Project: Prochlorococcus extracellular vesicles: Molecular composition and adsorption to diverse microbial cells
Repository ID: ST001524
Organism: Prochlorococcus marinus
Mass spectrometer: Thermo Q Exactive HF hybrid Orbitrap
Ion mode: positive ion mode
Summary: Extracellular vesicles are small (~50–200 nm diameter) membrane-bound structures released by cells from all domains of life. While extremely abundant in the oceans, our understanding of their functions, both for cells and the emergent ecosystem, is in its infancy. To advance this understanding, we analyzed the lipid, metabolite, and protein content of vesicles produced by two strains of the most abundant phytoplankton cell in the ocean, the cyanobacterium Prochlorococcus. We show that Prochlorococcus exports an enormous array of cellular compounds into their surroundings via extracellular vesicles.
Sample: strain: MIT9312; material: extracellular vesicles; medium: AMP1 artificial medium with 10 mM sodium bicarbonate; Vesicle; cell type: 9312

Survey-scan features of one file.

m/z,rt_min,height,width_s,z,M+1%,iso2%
474.825,19.37,4.0e4,13,-,-,-
279.983,19.38,4.4e4,9,-,-,-
111.067,19.40,3.2e5,385,-,-,-
180.113,19.40,4.9e4,104,-,-,-
96.081,19.41,4.5e4,158,-,-,-
775.731,19.43,4.3e4,13,-,-,-
277.976,19.43,4.2e4,8,-,-,-
178.109,19.46,4.6e4,168,-,-,-
183.088,19.46,4.3e4,28,-,-,-
167.047,19.48,6.7e4,138,-,-,-
178.098,19.49,8.2e4,484,-,-,-
174.077,19.49,4.0e4,26,-,-,-
438.905,19.56,4.3e4,12,-,-,-
128.093,19.59,7.0e4,102,-,-,-
192.138,19.59,4.0e4,15,-,-,-
542.876,19.60,5.3e4,132,-,-,-
137.090,19.62,4.4e4,15,-,-,-
278.972,19.62,4.1e4,9,-,-,-
249.185,19.62,3.9e4,26,-,-,-
190.050,19.62,3.9e4,15,-,-,-
587.453,19.63,4.0e4,21,-,-,-
244.191,19.65,1.0e5,7,-,-,-
117.103,19.67,4.1e4,82,-,-,-
556.853,19.68,8.7e4,139,-,-,-
242.000,19.70,4.7e4,35,-,-,-
717.775,19.70,4.7e4,60,-,-,-
146.118,19.70,4.2e4,197,-,-,-
86.084,19.71,4.4e4,7,-,-,-
224.010,19.71,3.9e4,8,-,-,-
165.071,19.73,4.3e5,222,-,-,-
277.968,19.73,4.2e4,14,-,-,-
127.098,19.76,3.9e4,17,-,-,-
578.794,19.78,7.2e4,67,-,-,-
225.196,19.79,4.1e4,36,-,-,-
163.123,19.81,4.1e4,61,-,-,-
515.840,19.82,1.2e5,245,-,-,-
613.804,19.82,7.5e4,166,-,-,-
210.072,19.82,4.2e4,25,-,-,-
812.686,19.84,5.7e4,203,-,-,-
324.963,19.84,5.0e4,177,-,-,-
